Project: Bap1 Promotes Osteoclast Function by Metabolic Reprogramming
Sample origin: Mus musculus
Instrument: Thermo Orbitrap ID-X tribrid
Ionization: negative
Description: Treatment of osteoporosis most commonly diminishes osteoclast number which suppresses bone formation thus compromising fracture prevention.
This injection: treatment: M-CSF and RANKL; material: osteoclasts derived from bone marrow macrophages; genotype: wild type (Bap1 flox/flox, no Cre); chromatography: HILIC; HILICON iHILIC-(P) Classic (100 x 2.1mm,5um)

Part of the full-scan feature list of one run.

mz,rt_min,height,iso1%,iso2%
99.926,7.70,9.8e3,-,-
288.950,7.70,7.8e3,-,-
312.008,7.70,5.4e3,-,-
209.976,7.70,2.5e3,-,-
270.939,7.70,2.2e3,-,-
287.953,7.70,2.0e3,-,-
100.934,7.70,1.9e3,-,-
486.097,7.70,1.8e3,-,-
186.965,7.70,1.8e3,-,-
89.024,7.73,2.6e4,-,-
262.953,7.73,1.9e4,-,-
210.972,7.73,1.1e4,-,-
275.089,7.73,8.8e3,-,-
300.040,7.73,8.2e3,-,-
200.965,7.73,5.7e3,-,-
88.990,7.73,5.0e3,-,-
171.910,7.73,4.5e3,-,-
110.970,7.73,3.7e3,-,-
93.019,7.73,3.5e3,-,-
390.982,7.73,3.5e3,-,-
340.931,7.73,1.7e3,-,-
366.927,7.73,1.5e3,-,-
150.962,7.73,1.4e3,-,-
141.056,7.73,1.3e3,-,-
243.062,7.76,5.6e3,-,-
645.587,7.76,2.7e3,-,-
652.170,7.76,2.2e3,-,-
263.953,7.76,1.7e3,-,-
166.054,7.79,2.4e4,-,-
100.986,7.79,1.6e4,-,-
174.957,7.79,1.5e4,-,-
190.036,7.79,1.5e4,-,-
95.980,7.79,1.2e4,-,-
468.561,7.79,9.7e3,-,-
146.046,7.79,8.6e3,-,-
261.073,7.79,6.3e3,-,-
166.957,7.79,3.5e3,-,-
117.929,7.79,3.5e3,-,-
469.062,7.79,2.7e3,-,-
138.987,7.79,2.1e3,-,-
270.102,7.79,1.5e3,-,-
188.939,7.79,1.4e3,-,-
154.051,7.79,1.3e3,-,-
158.046,7.79,1.2e3,-,-
89.024,7.82,2.6e4,-,-
489.056,7.82,1.3e4,39,-
247.057,7.82,5.6e3,-,-
198.954,7.82,4.5e3,-,-
236.024,7.82,4.2e3,-,-
266.034,7.82,3.8e3,-,-
203.104,7.82,3.1e3,-,-
317.099,7.82,2.9e3,-,-
113.055,7.82,1.7e3,-,-
122.967,7.82,1.7e3,-,-
868.297,7.82,1.7e3,-,-
140.986,7.82,1.4e3,-,-
258.921,7.82,1.3e3,-,-
159.031,7.82,1.3e3,-,-
194.906,7.86,3.5e4,-,-
87.009,7.86,1.3e4,-,-
95.980,7.86,1.1e4,-,-
780.894,7.86,3.6e3,57,-
103.999,7.86,2.6e3,-,-
242.176,7.86,2.0e3,-,-
205.035,7.86,2.0e3,-,-
180.942,7.86,1.4e3,-,-
216.919,7.86,1.3e3,-,-
100.926,7.86,1.2e3,-,-
194.928,7.89,3.5e4,-,-
98.956,7.89,3.3e4,-,-
338.066,7.89,2.1e4,10,-
118.942,7.89,1.8e4,-,-
216.910,7.89,9.9e3,-,-
252.915,7.89,6.6e3,-,-
98.964,7.89,4.5e3,-,-
272.884,7.89,4.1e3,-,-
97.960,7.89,3.7e3,-,-
195.906,7.89,3.4e3,-,-
79.957,7.89,1.8e3,-,-
505.989,7.89,1.8e3,-,-
143.916,7.89,1.7e3,-,-
100.986,7.92,1.7e4,-,-
270.926,7.92,1.4e4,-,-
174.937,7.92,1.2e4,-,-
80.965,7.92,1.1e4,-,-
156.946,7.92,1.1e4,-,-
91.040,7.92,8.5e3,-,-
194.937,7.92,4.4e3,-,-
95.952,7.92,3.6e3,-,-
260.874,7.92,2.6e3,-,-
158.934,7.92,2.6e3,-,-
645.093,7.92,2.6e3,-,-
238.892,7.92,1.8e3,-,-
133.052,7.92,1.5e3,-,-
96.962,7.95,4.8e3,-,-
665.214,7.95,1.9e3,-,-
94.013,7.95,1.7e3,-,-
218.945,7.95,1.6e3,-,-
196.903,7.95,1.4e3,-,-
134.916,7.95,1.3e3,-,-
224.906,7.95,1.3e3,-,-
192.911,7.95,1.3e3,-,-
588.075,7.98,2.4e4,18,-
116.035,7.98,1.5e4,-,-
309.507,7.98,1.4e4,-,-
488.564,7.98,4.7e3,-,-
293.534,7.98,3.2e3,-,-
457.539,7.98,2.0e3,-,-
156.030,7.98,1.4e3,-,-
272.923,7.98,1.2e3,-,-
275.089,8.01,1.1e4,-,-
94.982,8.01,6.2e3,-,-
235.954,8.01,5.9e3,-,-
243.062,8.01,4.8e3,-,-
691.182,8.01,4.1e3,-,-
288.132,8.01,3.2e3,-,-
634.069,8.01,3.0e3,80,-
260.125,8.01,2.7e3,-,-
318.094,8.01,1.9e3,-,-
94.983,8.01,1.8e3,-,-
489.066,8.01,1.3e3,-,-
111.020,8.05,9.5e3,-,-
203.056,8.05,1.7e3,-,-
261.073,8.08,2.9e4,8,-
75.009,8.08,1.1e4,-,-
68.017,8.08,4.9e3,-,-
144.030,8.08,2.6e3,-,-
132.012,8.08,1.5e3,-,-
289.068,8.11,3.2e4,9,-
121.041,8.11,2.0e4,-,-
123.902,8.11,2.0e4,-,-
281.249,8.11,1.7e4,23,-
229.047,8.11,1.6e4,-,-
271.057,8.11,1.3e4,-,-
173.495,8.11,1.2e4,-,-
227.202,8.11,1.1e4,-,-
611.168,8.11,1.0e4,-,-
279.233,8.11,8.8e3,17,-
709.117,8.11,6.7e3,53,18
611.189,8.11,5.2e3,-,-
141.021,8.11,5.1e3,-,-
74.991,8.11,4.6e3,-,-
171.066,8.11,4.0e3,-,-
205.160,8.11,3.6e3,-,-
305.079,8.11,3.3e3,-,-
395.088,8.11,3.3e3,-,-
133.041,8.11,2.9e3,-,-
144.057,8.11,2.7e3,-,-
162.031,8.11,2.7e3,-,-
140.046,8.11,2.6e3,-,-
101.061,8.11,2.6e3,-,-
248.973,8.11,2.4e3,-,-
145.041,8.11,2.4e3,-,-
426.022,8.11,2.3e3,-,-
97.029,8.11,2.0e3,-,-
133.052,8.11,1.8e3,-,-
123.020,8.11,1.7e3,-,-
69.009,8.11,1.7e3,-,-
136.051,8.11,1.6e3,-,-
70.348,8.11,1.6e3,-,-
168.050,8.11,1.6e3,-,-
179.056,8.11,1.5e3,-,-
115.004,8.11,1.5e3,-,-
117.038,8.11,1.5e3,-,-
167.046,8.11,1.4e3,-,-
152.035,8.11,1.4e3,-,-
158.046,8.11,1.3e3,-,-
145.087,8.11,1.2e3,-,-
74.025,8.14,2.7e4,-,-
787.110,8.14,2.5e4,22,-
293.176,8.14,2.4e4,20,-
98.025,8.14,2.2e4,-,-
75.009,8.14,2.2e4,-,-
126.905,8.14,1.3e4,-,-
306.568,8.14,1.2e4,-,-
272.089,8.14,1.1e4,-,-
68.017,8.14,1.1e4,-,-
113.036,8.14,1.1e4,-,-
304.061,8.14,9.4e3,-,-
115.051,8.14,9.3e3,-,-
68.018,8.14,9.3e3,-,-
338.049,8.14,8.7e3,-,-
114.936,8.14,7.6e3,-,-
143.035,8.14,7.0e3,-,-
270.813,8.14,6.6e3,-,-
269.213,8.14,6.4e3,-,-
253.218,8.14,6.2e3,-,-
152.786,8.14,5.1e3,-,-
237.125,8.14,4.8e3,-,-
241.217,8.14,4.8e3,-,-
152.788,8.14,4.8e3,-,-
649.101,8.14,4.2e3,-,-
655.109,8.14,4.2e3,-,-
667.065,8.14,4.2e3,-,-
159.066,8.14,4.1e3,-,-
269.249,8.14,4.0e3,-,-
84.009,8.14,3.6e3,-,-
297.244,8.14,3.6e3,-,-
130.041,8.14,3.5e3,-,-
185.082,8.14,3.4e3,-,-
245.093,8.14,3.3e3,-,-
145.051,8.14,3.1e3,-,-
143.108,8.14,3.0e3,-,-
327.309,8.14,2.9e3,-,-
151.051,8.14,2.9e3,-,-
68.128,8.14,2.7e3,-,-
164.035,8.14,2.6e3,-,-
134.036,8.14,2.4e3,-,-
142.041,8.14,2.3e3,-,-
67.030,8.14,2.1e3,-,-
243.124,8.14,2.1e3,-,-
77.015,8.14,2.1e3,-,-
148.052,8.14,2.1e3,-,-
131.091,8.14,2.0e3,-,-
213.150,8.14,1.9e3,-,-
238.109,8.14,1.9e3,-,-
174.986,8.14,1.9e3,-,-
112.004,8.14,1.8e3,-,-
68.127,8.14,1.7e3,-,-
194.869,8.14,1.7e3,-,-
68.996,8.14,1.7e3,-,-
129.092,8.14,1.6e3,-,-
161.036,8.14,1.5e3,-,-
107.036,8.14,1.4e3,-,-
169.062,8.14,1.4e3,-,-
203.092,8.14,1.3e3,-,-
227.165,8.14,1.3e3,-,-
123.902,8.17,2.2e4,-,-
82.041,8.17,8.5e3,-,-
156.944,8.17,6.5e3,-,-
98.967,8.17,4.4e3,-,-
81.046,8.17,4.0e3,-,-
380.015,8.17,3.8e3,-,-
554.122,8.17,3.1e3,-,-
143.071,8.17,2.7e3,-,-
132.020,8.17,2.5e3,-,-
700.126,8.17,2.3e3,-,-
169.087,8.17,2.0e3,-,-
234.936,8.17,1.8e3,-,-
170.082,8.17,1.8e3,-,-
192.067,8.17,1.2e3,-,-
89.024,8.20,2.5e4,-,-
787.102,8.20,1.2e4,48,-
354.061,8.20,1.0e4,-,-
353.004,8.20,4.6e3,-,-
175.025,8.20,2.1e3,-,-
175.999,8.20,1.4e3,-,-
202.079,8.20,1.3e3,-,-
100.986,8.23,1.4e4,-,-
477.544,8.23,2.9e3,-,-
98.025,8.26,2.5e4,-,-
147.030,8.26,6.9e3,-,-
133.052,8.26,1.3e3,-,-
294.994,8.29,1.0e4,-,-
174.952,8.29,4.0e3,-,-
622.559,8.29,2.6e3,-,-
231.000,8.29,2.5e3,-,-
129.019,8.32,1.1e4,-,-
174.961,8.32,7.6e3,-,-
212.989,8.32,6.6e3,-,-
173.009,8.32,5.8e3,-,-
156.950,8.32,5.5e3,-,-
173.497,8.32,4.4e3,-,-
168.999,8.32,3.8e3,-,-
217.016,8.32,3.6e3,-,-
366.982,8.32,2.7e3,-,-
136.001,8.32,1.9e3,-,-
87.009,8.35,2.2e4,-,-
191.015,8.35,1.0e4,-,-
126.989,8.35,6.0e3,-,-
213.002,8.35,3.0e3,-,-
604.065,8.35,2.8e3,-,-
191.030,8.35,2.3e3,-,-
191.033,8.35,2.2e3,-,-
305.070,8.35,2.0e3,-,-
191.016,8.38,1.4e4,-,-
75.009,8.38,1.1e4,-,-
294.994,8.38,1.1e4,-,-
604.074,8.38,4.1e3,-,-
293.997,8.38,3.6e3,-,-
573.114,8.38,3.4e3,-,-
306.078,8.38,1.6e3,-,-
273.011,8.38,1.4e3,-,-
86.975,8.42,1.5e4,-,-
573.121,8.42,5.2e3,-,-
653.586,8.42,4.1e3,-,-
621.041,8.42,1.6e3,-,-
363.033,8.42,1.2e3,-,-
96.978,8.45,6.0e3,-,-
304.062,8.45,3.4e3,-,-
162.893,8.45,2.5e3,-,-
372.904,8.48,5.6e3,-,-
548.864,8.48,3.3e3,-,-
622.068,8.48,2.4e3,-,-
477.053,8.51,2.7e3,41,-
160.893,8.51,1.6e3,-,-
161.009,8.51,1.6e3,-,-
166.054,8.54,1.7e4,-,-
548.868,8.54,4.4e3,-,-
93.019,8.54,3.3e3,-,-
535.087,8.54,2.7e3,-,-
476.003,8.54,2.3e3,-,-
133.052,8.54,2.0e3,-,-
94.013,8.54,1.8e3,-,-
205.035,8.54,1.5e3,-,-
352.925,8.54,1.3e3,-,-
89.025,8.57,2.3e4,-,-
74.025,8.57,1.7e4,-,-
214.937,8.57,1.2e4,-,-
138.936,8.57,5.0e3,-,-
394.884,8.57,3.1e3,-,-
316.034,8.57,2.3e3,-,-
278.057,8.57,1.8e3,-,-
651.968,8.57,1.6e3,-,-
351.311,8.57,1.6e3,-,-
174.965,8.57,1.3e3,-,-
130.087,8.60,1.9e4,-,-
134.047,8.60,1.8e4,-,-
123.902,8.60,1.7e4,-,-
91.030,8.60,1.5e4,-,-
174.961,8.60,7.0e3,-,-
158.950,8.60,6.1e3,-,-
156.950,8.60,4.5e3,-,-
526.883,8.60,3.9e3,-,-
454.022,8.60,1.8e3,-,-
181.052,8.60,1.3e3,-,-
258.183,8.63,9.8e3,14,-
175.960,8.63,6.7e3,-,-
177.067,8.63,1.3e3,-,-
196.926,8.63,1.3e3,-,-
86.975,8.70,1.3e4,-,-
123.902,8.73,1.6e4,-,-
105.936,8.73,7.7e3,-,-
570.848,8.73,2.8e3,-,-
278.930,8.73,1.6e3,-,-
294.916,8.73,1.3e3,-,-
121.041,8.76,1.7e4,-,-
91.030,8.76,1.6e4,-,-
126.905,8.76,1.0e4,-,-
372.903,8.76,1.0e4,-,-
80.965,8.76,8.7e3,-,-
91.040,8.76,8.1e3,-,-
114.936,8.76,5.4e3,-,-
338.989,8.76,5.0e3,-,-
256.947,8.76,3.3e3,-,-
476.556,8.76,2.2e3,-,-
96.960,8.79,3.2e4,-,-
176.961,8.79,7.7e3,-,-
96.978,8.79,5.9e3,-,-
345.001,8.79,2.0e3,-,-
128.035,8.82,3.5e4,-,-
88.040,8.82,2.7e4,-,-
101.024,8.82,1.2e4,-,-
116.072,8.82,1.1e4,-,-
526.886,8.82,7.8e3,-,-
548.868,8.82,6.4e3,-,-
157.949,8.82,5.1e3,-,-
272.924,8.82,2.8e3,-,-
497.053,8.82,2.2e3,-,-
105.019,8.82,1.2e3,-,-
392.877,8.85,4.9e3,-,-
173.496,8.85,4.4e3,-,-
372.890,8.85,1.8e3,-,-
216.934,8.85,1.6e3,-,-
74.025,8.88,2.1e4,-,-
120.045,8.88,1.6e3,-,-
89.025,8.92,2.3e4,-,-
101.024,8.92,1.3e4,-,-
192.023,8.92,5.0e3,-,-
117.004,8.92,1.2e3,-,-
98.025,8.95,2.5e4,-,-
116.928,8.95,2.3e4,-,-
130.087,8.95,2.0e4,-,-
289.010,8.95,3.7e3,-,-
414.858,8.95,2.7e3,-,-
402.995,8.95,2.2e3,-,-
527.076,8.95,1.4e3,-,-
724.827,8.95,1.3e3,-,-
325.185,8.95,1.3e3,-,-
86.975,8.98,1.1e4,-,-
274.882,8.98,6.2e3,-,-
601.011,8.98,3.9e3,-,-
219.992,8.98,3.6e3,-,-
149.047,8.98,1.9e3,-,-
143.046,8.98,1.4e3,-,-
352.045,9.01,1.3e3,-,-
370.056,9.04,5.7e3,-,-
117.929,9.04,2.9e3,-,-
641.086,9.04,1.2e3,-,-
526.886,9.08,5.9e3,-,-
325.848,9.08,1.5e3,-,-
612.757,9.08,1.5e3,-,-
72.993,9.08,1.4e3,-,-
194.906,9.11,1.8e4,-,-
91.030,9.11,1.5e4,-,-
86.975,9.11,1.1e4,-,-
255.230,9.11,4.3e3,-,-
326.845,9.11,4.1e3,43,-
256.902,9.11,2.6e3,-,-
305.875,9.11,2.5e3,-,-
